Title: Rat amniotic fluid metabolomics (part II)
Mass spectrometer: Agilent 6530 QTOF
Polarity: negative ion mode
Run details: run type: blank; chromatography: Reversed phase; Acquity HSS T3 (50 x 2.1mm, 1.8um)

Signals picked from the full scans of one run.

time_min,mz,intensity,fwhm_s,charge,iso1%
24.59,552.271,1.6e3,10,1,35
24.60,128.950,4.6e3,9,-,-
24.60,518.289,3.0e3,8,-,-
24.60,822.439,2.0e3,3,1,74
24.60,142.929,1.5e3,14,-,-
24.61,574.496,2.2e3,4,-,-
24.61,512.282,1.9e3,7,-,-
24.61,504.268,1.7e3,7,-,-
24.62,878.589,5.0e3,11,1,58
24.62,843.576,2.3e3,8,-,-
24.62,633.474,2.1e3,8,-,-
24.62,920.562,2.0e3,5,-,-
24.63,840.570,1.1e4,5,1,53
24.63,327.188,2.1e3,4,-,-
24.63,851.623,1.5e3,4,-,-
24.64,118.925,1.9e3,11,-,-
24.66,768.535,3.8e3,4,1,41
24.66,908.528,2.2e3,3,1,48
24.66,916.527,1.5e3,5,-,-
24.67,174.956,1.1e4,11,-,-
24.67,766.520,5.4e3,3,1,48
24.67,846.549,4.9e3,5,1,45
24.67,159.948,2.9e3,10,-,-
24.68,583.459,3.5e3,4,-,-
24.68,242.943,2.5e3,10,-,-
24.68,134.866,2.4e3,23,-,-
24.68,115.956,2.2e3,10,-,-
24.68,884.562,3.9e3,5,1,50
24.68,449.362,1.9e3,4,1,30
24.68,510.301,1.8e3,4,1,37
24.68,946.545,1.7e3,3,1,58
24.69,381.374,7.0e3,4,1,31
24.69,596.525,4.0e3,4,1,42
24.69,806.554,2.6e3,4,1,52
24.69,573.431,1.7e3,4,-,-
24.69,698.908,1.6e3,5,-,-
24.70,844.563,2.8e3,6,1,56
24.70,203.973,1.6e3,9,-,-
24.70,119.909,1.6e3,8,-,-
24.70,362.945,1.5e3,7,1,35
24.71,922.574,3.7e3,5,1,68
24.71,231.931,2.2e3,7,-,-
24.71,163.898,2.2e3,7,-,-
24.71,102.939,1.9e3,4,-,-
24.71,904.572,1.5e3,5,1,63
24.71,984.543,1.5e3,5,1,65
24.72,164.926,1.8e3,10,-,-
24.73,836.582,1.1e4,5,1,53
24.73,880.572,4.5e3,4,1,51
24.73,942.539,1.6e3,4,1,54
24.73,792.544,1.8e3,5,-,-
24.74,869.600,1.5e3,4,-,-
24.76,790.545,3.1e3,4,-,-
24.76,862.583,2.4e3,8,1,60
24.76,896.463,2.3e3,4,1,58
24.78,719.532,1.5e3,4,-,-
24.78,788.581,6.7e3,6,1,52
24.79,700.529,8.3e3,4,1,42
24.80,683.490,8.0e3,5,1,44
24.80,367.358,6.2e3,4,1,28
24.80,515.290,1.6e3,4,1,37
24.81,890.522,3.1e3,8,1,60
24.81,435.345,2.0e3,4,-,-
24.82,798.547,4.3e3,4,1,55
24.82,633.474,2.7e3,4,1,51
24.83,760.530,8.8e3,5,1,53
24.83,934.534,3.6e3,5,1,48
24.83,824.582,1.4e3,5,1,74
24.84,777.605,1.9e3,6,-,-
24.85,649.461,4.0e3,7,1,46
24.87,906.585,3.1e3,5,1,48
24.87,829.589,2.5e3,5,-,-
24.88,828.607,4.4e3,5,-,-
24.88,599.447,3.6e3,5,1,49
24.88,858.532,2.4e3,5,1,58
24.88,609.475,7.9e3,5,1,42
24.88,802.570,2.1e3,7,1,59
24.89,946.579,6.2e3,5,1,54
24.89,827.627,6.1e3,7,-,-
24.89,868.565,4.7e3,5,1,59
24.89,816.527,2.0e3,2,-,-
24.89,964.540,1.4e3,6,1,70
24.90,159.948,3.1e3,9,-,-
24.90,164.927,1.7e3,8,-,-
24.90,134.890,1.7e3,8,-,-
24.90,203.973,1.6e3,9,-,-
24.91,163.898,1.8e3,7,-,-
24.92,814.596,5.6e3,5,1,55
24.92,842.593,3.7e3,4,1,57
24.92,231.931,2.3e3,8,-,-
24.92,119.910,1.6e3,5,-,-
24.93,789.610,2.7e3,5,-,-
24.93,147.927,1.5e3,30,-,-
24.94,922.579,7.1e3,5,1,52
24.94,984.547,2.1e3,5,1,63
24.96,834.529,4.1e3,4,1,43
24.96,940.536,2.6e3,5,1,62
24.97,844.563,9.4e3,5,1,54
24.97,914.481,1.4e3,5,1,75
24.98,762.552,4.3e3,6,-,-
